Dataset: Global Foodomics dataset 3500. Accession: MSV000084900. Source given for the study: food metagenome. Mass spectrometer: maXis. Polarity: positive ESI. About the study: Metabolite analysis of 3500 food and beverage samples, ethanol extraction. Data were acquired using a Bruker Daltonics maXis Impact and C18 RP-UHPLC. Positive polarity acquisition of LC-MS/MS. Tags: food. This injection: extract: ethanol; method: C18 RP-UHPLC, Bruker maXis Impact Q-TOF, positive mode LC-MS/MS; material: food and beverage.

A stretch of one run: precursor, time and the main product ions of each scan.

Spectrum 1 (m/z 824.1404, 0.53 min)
strong (>30%): 186.091 203.117 174.090
medium (5-30%): 187.095 204.121 622.029 601.128 265.029
weak (<5%): 160.078 175.093 203.053 365.105 583.114 319.034

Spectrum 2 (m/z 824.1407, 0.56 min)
strong (>30%): 186.091 203.118 174.091
medium (5-30%): 187.094 204.120 601.131 265.029 160.076 175.093
weak (<5%): 622.026 321.048 261.027 365.108 602.125 203.052 421.068 337.042

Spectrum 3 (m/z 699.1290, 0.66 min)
strong (>30%): 479.070 277.023 417.071 215.022 233.032 419.050 259.012 331.068 461.060 369.042
medium (5-30%): 268.017 295.036 480.072 371.028 375.063 251.043 435.082 289.059 393.068 319.035 391.016 191.023 405.070 313.059 389.044 197.013 462.064 333.048 241.036 378.046 373.076 145.051 303.075 316.989 376.056 315.039

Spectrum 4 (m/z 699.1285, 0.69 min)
strong (>30%): 479.069 277.022 233.033 295.033 331.070 259.011 215.022 417.070 419.050 369.041 313.057
medium (5-30%): 375.057 461.064 268.017 378.047 480.073 289.061 435.080 389.039 371.031 197.010 251.043 373.006 337.046 405.070 173.011 393.072 357.048 187.024 389.070 260.015 229.003 315.035 345.013 363.023 418.077

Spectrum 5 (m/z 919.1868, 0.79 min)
strong (>30%): 479.071
medium (5-30%): 480.075 417.072 461.063 419.050 375.059 481.073 435.081
weak (<5%): 331.068 295.033 277.025 259.011 233.033 319.035 405.071 443.051 393.070 243.048 433.036 418.078 462.064 357.053 389.077

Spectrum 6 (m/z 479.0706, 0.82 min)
strong (>30%): 259.115 243.047 213.073 215.022 259.018
medium (5-30%): 173.012 277.021 233.032 197.011 155.002 191.023 256.113 251.045 260.122 259.078 221.030 205.035 244.048 98.974 187.026 205.002 257.119 295.035 169.017 209.032 241.103 186.992 188.069 214.073 243.017 203.018 143.003 157.017 150.970 216.013 103.007

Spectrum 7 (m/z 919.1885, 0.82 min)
strong (>30%): 479.070
medium (5-30%): 480.073 461.060 417.069 419.049
weak (<5%): 375.060 435.081 481.075 319.031 313.058 331.067 259.013 462.062 405.072 277.023 371.026 243.046 295.034 418.073 393.069

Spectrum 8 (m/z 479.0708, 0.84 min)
strong (>30%): 259.115 243.047 233.033
medium (5-30%): 213.073 251.044 256.117 215.022 259.020 197.011 173.012 154.999 169.017 191.020 205.038 187.028 260.120 259.079 221.032 98.975 295.034 277.021 203.023 271.048 168.981 241.002 241.105 188.068 157.015 239.047
weak (<5%): 345.012 244.051 257.116 285.026 289.059 158.995 217.035

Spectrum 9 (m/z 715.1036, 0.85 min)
strong (>30%): 495.043 335.007 477.030 387.002 433.043 388.980
medium (5-30%): 230.995 292.996 245.009 496.044 249.004 391.030 405.045 359.007 301.036 388.006 435.031 497.040 329.035 478.036 361.018 449.091 449.002 321.029 282.988 434.046 257.007 287.022 203.000 336.007 343.051 293.998 243.048 299.017 274.986 297.003

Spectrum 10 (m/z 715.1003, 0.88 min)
strong (>30%): 495.043 335.008 387.002 477.032 292.996 433.044
medium (5-30%): 496.046 388.984 230.996 405.046 359.005 391.034 297.004 301.037 311.006 459.022 329.028 245.009 249.006 361.024 435.025 373.022 344.993 326.984 257.008 287.021 321.024 188.985 274.985 493.048 306.979 336.011 243.047 228.942 434.037 385.008

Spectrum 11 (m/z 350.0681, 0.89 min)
strong (>30%): 203.021 157.025 143.009 240.039 158.994 153.012 156.997 139.004 166.001 120.008 148.020 177.006 155.005 173.011 134.004 167.999 157.049 146.005 144.009 111.003
medium (5-30%): 277.023 215.022 191.020 189.004 169.021 217.036 180.018 182.015 124.993 101.998 205.037 197.011 168.982 140.987 205.017 135.001

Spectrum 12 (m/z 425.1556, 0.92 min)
strong (>30%): 188.070
medium (5-30%): 146.059 205.096 189.074 144.080 159.090
weak (<5%): 243.047 132.080 170.060 203.118

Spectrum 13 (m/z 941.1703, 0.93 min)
strong (>30%): 501.053
medium (5-30%): 502.055 243.047 517.026 441.037
weak (<5%): 287.009 411.058 439.057 317.018 503.048 507.061 397.041 521.043 365.106 535.024 280.993 459.039 412.061 299.008

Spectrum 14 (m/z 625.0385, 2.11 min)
strong (>30%): 622.029
medium (5-30%): 623.032 540.006
weak (<5%): 477.989 558.016 393.969 475.994

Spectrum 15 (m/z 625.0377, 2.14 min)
strong (>30%): 622.029
medium (5-30%): 623.031 540.006
weak (<5%): 477.989 558.016 475.993 393.970 455.988

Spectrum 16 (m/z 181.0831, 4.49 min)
strong (>30%): 165.977 108.003 122.005
medium (5-30%): 130.040 138.967 166.985
weak (<5%): 132.998 102.034 123.079 90.033

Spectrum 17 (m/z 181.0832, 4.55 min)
strong (>30%): 165.978 122.006 108.002
medium (5-30%): 166.986 130.040 138.966
weak (<5%): 132.997 123.080 102.034

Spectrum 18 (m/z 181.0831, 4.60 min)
strong (>30%): 165.977 108.003 122.006
medium (5-30%): 166.985 123.080 102.034 138.967 132.996 130.039
weak (<5%): 90.034 109.011 136.019 81.987 106.030 135.012 120.040 95.086 108.057

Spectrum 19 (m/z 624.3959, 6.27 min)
strong (>30%): 622.029
medium (5-30%): 540.006
weak (<5%): 477.989 558.017 475.994 455.987 393.971

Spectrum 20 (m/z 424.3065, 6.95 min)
strong (>30%): 424.307 124.039
medium (5-30%): 209.079
weak (<5%): 179.070 123.039 181.086 193.086 295.152 237.109 95.085 125.041 164.078 223.096 177.088 195.098 127.072 335.187 123.121 183.065 253.141 139.039 97.066 155.037 211.064

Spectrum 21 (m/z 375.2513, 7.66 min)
strong (>30%): 375.253
medium (5-30%): 93.071 319.188 139.005 101.059 283.267 137.062
weak (<5%): 123.082 167.102 319.155 124.087 359.262

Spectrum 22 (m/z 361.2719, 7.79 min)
strong (>30%): 361.271
medium (5-30%): 101.059 109.102 125.061 115.078 139.002 97.064 235.132 305.209 137.058 121.105 121.060 97.102

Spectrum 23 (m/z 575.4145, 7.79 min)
strong (>30%): 575.413
medium (5-30%): 137.059
weak (<5%): 197.079 329.156 237.107 271.113 255.122 283.123 123.080 195.096 121.061 123.040 295.114 209.074 361.270 223.096 351.177 297.127 327.134 181.087 211.095 277.169 573.283 369.191 295.156 109.064 239.091 251.118 307.152 357.148 210.079 309.129 319.190 99.044 193.081 279.150

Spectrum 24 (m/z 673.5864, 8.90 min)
strong (>30%): 348.287
medium (5-30%): 326.306 349.289
weak (<5%): 197.078 123.041 209.077 327.305 193.086 350.293 255.120 181.083 137.057 223.095 271.114 237.111 385.184 283.115 341.162

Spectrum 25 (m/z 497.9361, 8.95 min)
strong (>30%): 330.949 331.955
medium (5-30%): 272.974 332.948 166.986 298.977 497.936 333.952 267.005 123.042
weak (<5%): 273.976 237.109 297.970 179.068 267.120 137.057 268.009 181.083 274.969 193.083 299.982 256.014 209.077 197.078 295.150 179.105 271.965 223.095 362.919 251.126

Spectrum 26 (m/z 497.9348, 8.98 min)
strong (>30%): 330.948 331.956
medium (5-30%): 272.973 123.042 332.953 298.975 497.935 181.084 333.954 166.984 273.977 209.080 267.006 237.109 193.085 123.081 179.105 137.057 251.089 179.067 253.106 251.129 223.095 165.053 268.010 297.968
weak (<5%): 311.148 295.148 235.131 195.101 211.095 109.100 299.980 293.134 351.178 165.090

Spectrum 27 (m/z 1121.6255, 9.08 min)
strong (>30%): 1121.626
weak (<5%): 843.392 844.396 622.035 123.041 195.097 211.095 184.072 209.076 137.057 113.059 493.223 237.110 271.122 1119.732 563.273 1119.560 309.163 335.255 571.382 802.533 665.304 337.166 551.292 179.107 341.148 309.133 97.065

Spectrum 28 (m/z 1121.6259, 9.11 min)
strong (>30%): 1121.624
weak (<5%): 843.407 844.408 336.262 335.261 802.544 509.151 123.039 197.079 614.490 184.073 211.094 435.216 193.088

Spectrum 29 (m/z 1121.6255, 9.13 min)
strong (>30%): 1121.627
weak (<5%): 843.401 335.263 336.262 123.040 1119.585 802.539 844.395 197.077 163.060 285.134 845.410 615.501 184.075 643.327 283.116

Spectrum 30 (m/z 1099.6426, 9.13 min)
strong (>30%): 335.259 163.060 613.483
medium (5-30%): 336.262 261.221 614.487 337.273 595.470 333.242 145.050 596.478 259.206 262.226 325.114
weak (<5%): 135.116 317.249 91.039 147.117 243.212 615.489 242.199 149.130 127.039 241.191 521.437 263.237 173.132 164.065 497.315 543.402 133.100 334.249

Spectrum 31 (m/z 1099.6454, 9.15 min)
strong (>30%): 335.258 613.485 163.060
medium (5-30%): 336.263 261.222 614.486 595.477 333.242 145.049 337.270 259.205 596.477 243.212 325.115 164.062
weak (<5%): 127.038 161.136 338.281 241.197 109.102 615.491 263.236 262.224 521.438 123.118 260.210 145.102 135.115 147.117 622.030 149.133 757.530 133.101 85.029 317.246 163.148

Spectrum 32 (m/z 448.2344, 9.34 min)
strong (>30%): 167.993
medium (5-30%): 445.363 169.990 168.995
weak (<5%): 446.368 123.043 209.079 121.101

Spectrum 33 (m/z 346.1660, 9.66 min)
strong (>30%): 167.994
medium (5-30%): 208.025 123.117 346.166 109.101 168.996 169.989 234.041 95.085 137.132 81.070 166.985
weak (<5%): 136.021 209.028 200.053 83.086

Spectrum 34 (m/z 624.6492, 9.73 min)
strong (>30%): 312.327 622.030
medium (5-30%): 313.330 623.032 540.007
weak (<5%): 477.990 558.018 314.333

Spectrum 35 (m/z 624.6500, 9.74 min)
strong (>30%): 622.030 312.327
medium (5-30%): 623.032 313.330 540.007
weak (<5%): 477.990 558.017 475.993 393.971 455.988 541.010

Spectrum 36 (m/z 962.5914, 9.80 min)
strong (>30%): 962.592
medium (5-30%): 681.347 683.362
weak (<5%): 682.352 684.371 799.535

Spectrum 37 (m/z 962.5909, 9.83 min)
strong (>30%): 962.592
medium (5-30%): 681.347 683.361
weak (<5%): 682.350 684.360 799.538

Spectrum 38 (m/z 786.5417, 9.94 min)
strong (>30%): 184.074 786.541
medium (5-30%): 185.078
weak (<5%): 123.041 209.078 237.109 137.057 197.078 193.083 425.219

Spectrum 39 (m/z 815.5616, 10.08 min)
strong (>30%): 815.562
medium (5-30%): 184.074
weak (<5%): 137.057 197.079 455.228 505.335 447.292 209.079 181.083 237.107 123.041 211.092 621.422 221.115 255.121 813.504 195.099 267.121 185.076 329.158 381.185 443.227 679.455 397.181 813.687 223.095 283.113 325.163 813.622 399.201 251.125 193.084 311.144 441.209 253.105 233.172

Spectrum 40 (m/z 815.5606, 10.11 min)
strong (>30%): 815.561
medium (5-30%): 184.073
weak (<5%): 209.079 181.083 267.119 193.084 185.077 123.079 237.110 197.078 447.293 505.336 195.098 123.042 563.378 186.123 335.260 137.057 253.104 223.094 255.117 99.081 399.197 397.190 813.682 323.147 329.153 415.186 455.226 239.090 425.212 297.131 679.470 283.114 369.188 439.237
